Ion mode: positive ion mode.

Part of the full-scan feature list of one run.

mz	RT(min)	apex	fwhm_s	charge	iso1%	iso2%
525.187	6.38	5.8e1	10	-	-	-
169.975	6.38	3.1e1	16	-	-	-
115.964	6.39	3.3e1	20	-	-	-
141.958	6.44	8.3e1	37	-	-	-
128.950	6.45	9.7e1	61	-	-	-
171.990	6.48	3.0e1	9	-	-	-
149.951	6.50	3.4e1	22	-	-	-
154.989	6.55	4.7e1	15	-	-	-
169.976	6.55	3.0e1	3	-	-	-
111.982	6.55	4.6e1	34	-	-	-
156.968	6.59	3.0e1	6	-	-	-
182.970	6.60	3.0e1	4	-	-	-
115.964	6.63	3.1e1	29	-	-	-
154.987	6.65	5.8e1	16	-	-	-
141.957	6.67	6.5e1	8	-	-	-
182.975	6.71	3.4e1	4	-	-	-
169.976	6.81	3.4e1	15	-	-	-
149.954	6.82	3.4e1	11	-	-	-
141.958	6.83	7.4e1	71	-	-	-
182.969	6.98	3.6e1	4	-	-	-
154.990	7.00	4.4e1	12	-	-	-
186.955	7.02	9.7e1	53	-	-	-
159.962	7.07	2.9e1	3	-	-	-
169.976	7.08	3.0e1	5	-	-	-
149.952	7.10	4.1e1	19	-	-	-
201.045	7.12	1.2e2	5	-	-	-
171.992	7.14	3.6e1	7	-	-	-
154.985	7.15	4.8e1	5	-	-	-
111.982	7.15	4.7e1	5	-	-	-
186.956	7.17	1.0e2	14	-	-	-
154.988	7.30	4.7e1	18	-	-	-
149.950	7.30	4.0e1	8	-	-	-
169.976	7.37	3.0e1	9	-	-	-
102.013	7.47	4.7e1	24	-	-	-
186.957	7.48	9.1e1	5	-	-	-
149.951	7.48	3.8e1	4	-	-	-
102.015	7.57	4.8e1	4	-	-	-
169.977	7.59	3.4e1	16	-	-	-
159.964	7.64	3.3e1	19	-	-	-
149.951	7.68	4.1e1	24	-	-	-
102.013	7.69	4.1e1	4	-	-	-
111.983	7.75	5.6e1	66	-	-	-
182.976	7.75	3.5e1	4	-	-	-
130.006	7.77	8.5e1	224	-	-	-
186.954	7.82	9.8e1	27	-	-	-
111.979	7.85	4.3e1	13	-	-	-
102.012	7.87	4.8e1	12	-	-	-
141.956	7.93	4.4e1	5	-	-	-
110.017	7.96	5.3e1	133	-	-	-
482.213	7.96	4.0e1	11	-	-	-
186.954	7.99	1.0e2	26	-	-	-
143.038	8.00	3.1e1	15	-	-	-
169.977	8.04	3.3e1	22	-	-	-
149.952	8.06	4.3e1	30	-	-	-
102.012	8.08	4.2e1	19	-	-	-
154.989	8.13	5.3e1	12	-	-	-
128.950	8.16	9.5e1	125	-	-	-
169.973	8.19	3.2e1	7	-	-	-
228.192	8.19	4.9e1	6	-	-	-
139.985	8.19	3.4e1	24	-	-	-
159.964	8.20	3.1e1	9	-	-	-
182.975	8.22	3.4e1	5	-	-	-
156.971	8.23	3.0e1	11	-	-	-
169.976	8.28	4.2e1	17	-	-	-
228.196	8.30	4.3e1	3	-	-	-
154.985	8.30	4.3e1	5	-	-	-
661.248	8.30	3.0e1	13	-	-	-
159.964	8.35	3.0e1	12	-	-	-
154.985	8.37	5.2e1	18	-	-	-
102.012	8.38	4.2e1	14	-	-	-
141.958	8.42	7.2e1	89	1	7	20
110.018	8.44	4.3e1	10	-	-	-
149.952	8.45	5.0e1	34	-	-	-
130.965	8.50	1.1e2	286	-	-	-
111.980	8.51	3.7e1	7	-	-	-
169.973	8.56	3.5e1	8	-	-	-
102.012	8.61	4.1e1	4	-	-	-
154.988	8.69	4.2e1	5	-	-	-
186.955	8.73	1.0e2	66	-	-	-
159.963	8.74	3.0e1	10	-	-	-
675.267	8.82	4.7e1	8	-	-	-
111.982	8.83	4.8e1	46	-	-	-
154.987	8.84	5.3e1	8	-	-	-
267.120	8.90	1.2e2	12	-	-	-
790.373	8.90	1.1e2	5	1	53	-
130.007	8.90	8.0e1	199	-	-	-
121.063	8.91	1.0e2	16	-	-	-
466.215	8.91	8.5e1	10	-	-	-
128.948	8.91	7.1e1	4	-	-	-
474.242	8.92	1.2e2	15	1	32	-
432.233	8.92	1.1e2	30	1	32	-
409.162	8.92	7.4e1	5	-	-	-
487.107	8.92	4.1e1	3	-	-	-
488.257	8.92	3.7e1	6	-	-	-
489.249	8.92	3.2e1	4	-	-	-
486.088	8.93	7.1e1	7	-	-	-
281.096	8.93	6.1e1	8	-	-	-
425.127	8.93	5.3e1	7	-	-	-
369.167	8.94	4.7e1	11	-	-	-
389.184	8.95	7.3e1	6	-	-	-
405.204	8.95	5.9e1	9	-	-	-
169.978	8.96	3.1e1	12	-	-	-
159.960	8.97	3.1e1	4	-	-	-
409.154	8.98	6.4e1	8	-	-	-
154.988	8.98	5.2e1	9	-	-	-
151.950	8.98	3.3e1	30	-	-	-
475.244	8.99	3.4e1	8	-	-	-
128.950	9.02	8.3e1	109	-	-	-
419.217	9.02	6.8e1	15	-	-	-
389.182	9.04	5.8e1	8	-	-	-
486.079	9.04	4.5e1	4	-	-	-
409.161	9.05	5.0e1	6	-	-	-
486.087	9.08	5.4e1	4	-	-	-
267.118	9.10	7.1e1	4	-	-	-
281.098	9.10	3.9e1	15	-	-	-
169.975	9.13	3.8e1	9	-	-	-
184.977	9.13	3.2e1	5	-	-	-
111.985	9.15	4.2e1	5	-	-	-
466.216	9.16	4.0e1	5	-	-	-
111.981	9.16	3.4e1	5	-	-	-
159.963	9.18	2.9e1	14	-	-	-
409.157	9.19	5.5e1	7	-	-	-
474.245	9.20	6.6e1	18	-	-	-
267.120	9.20	5.4e1	10	-	-	-
486.088	9.20	3.0e1	3	-	-	-
182.964	9.24	3.7e1	4	-	-	-
115.965	9.25	3.0e1	20	-	-	-
419.221	9.26	6.0e1	16	-	-	-
486.096	9.26	3.1e1	4	-	-	-
242.282	9.28	4.8e1	5	-	-	-
169.978	9.29	3.4e1	8	-	-	-
425.124	9.34	3.2e1	3	-	-	-
111.983	9.35	4.0e1	16	-	-	-
389.176	9.35	3.7e1	10	-	-	-
242.282	9.44	3.7e1	9	-	-	-
171.992	9.45	3.1e1	12	-	-	-
151.951	9.46	4.0e1	11	-	-	-
153.951	9.47	3.0e1	9	-	-	-
154.988	9.49	4.6e1	19	-	-	-
139.986	9.56	3.6e1	19	-	-	-
141.957	9.56	6.9e1	15	-	-	-
102.012	9.56	3.5e1	12	-	-	-
387.180	9.57	3.4e1	5	-	-	-
154.987	9.59	4.6e1	5	-	-	-
102.013	9.61	3.7e1	13	-	-	-
159.962	9.61	2.9e1	16	-	-	-
151.948	9.63	4.2e1	11	-	-	-
111.982	9.64	4.2e1	21	-	-	-
186.954	9.65	9.2e1	16	-	-	-
242.280	9.65	3.3e1	11	-	-	-
141.960	9.69	5.5e1	5	-	-	-
184.983	9.74	3.3e1	10	-	-	-
149.951	9.79	5.8e1	25	-	-	-
182.970	9.80	3.9e1	5	-	-	-
151.950	9.82	4.2e1	25	-	-	-
141.957	9.83	6.1e1	11	-	-	-
169.975	9.83	3.4e1	8	-	-	-
154.988	9.83	4.0e1	8	-	-	-
110.017	9.85	5.6e1	289	-	-	-
184.981	9.86	3.0e1	7	-	-	-
141.962	9.89	7.7e1	4	-	-	-
111.983	9.97	3.6e1	12	-	-	-
149.952	9.99	6.1e1	18	-	-	-
346.291	10.00	5.5e1	9	-	-	-
135.118	10.00	3.1e1	8	-	-	-
141.959	10.01	5.6e1	8	-	-	-
111.518	10.06	3.1e1	23	-	-	-
186.956	10.09	9.3e1	40	-	-	-
102.010	10.09	3.2e1	9	-	-	-
346.284	10.10	3.9e1	3	-	-	-
154.986	10.16	4.5e1	12	-	-	-
141.958	10.17	6.8e1	23	-	-	-
182.972	10.19	4.7e1	3	-	-	-
139.987	10.19	3.9e1	7	-	-	-
153.951	10.19	3.3e1	25	-	-	-
184.979	10.21	3.1e1	10	-	-	-
111.984	10.24	3.1e1	10	-	-	-
354.277	10.27	7.2e1	20	-	-	-
159.962	10.29	3.5e1	10	-	-	-
182.968	10.32	4.5e1	6	-	-	-
149.951	10.34	5.8e1	10	-	-	-
184.984	10.40	3.2e1	8	-	-	-
171.989	10.40	3.0e1	5	-	-	-
154.992	10.41	3.7e1	7	-	-	-
151.952	10.45	3.4e1	6	-	-	-
149.952	10.46	6.2e1	19	-	-	-
154.990	10.51	4.0e1	10	-	-	-
151.949	10.54	3.7e1	13	-	-	-
368.298	10.57	3.0e1	8	-	-	-
182.973	10.60	3.6e1	5	-	-	-
141.958	10.63	6.3e1	33	-	-	-
184.982	10.63	3.2e1	9	-	-	-
186.957	10.65	8.0e1	11	-	-	-
354.280	10.67	6.0e1	14	-	-	-
111.983	10.67	3.0e1	11	-	-	-
149.950	10.69	6.1e1	4	-	-	-
111.518	10.69	3.2e1	49	-	-	-
139.989	10.71	3.2e1	5	-	-	-
186.957	10.74	7.8e1	17	-	-	-
139.986	10.75	4.6e1	18	-	-	-
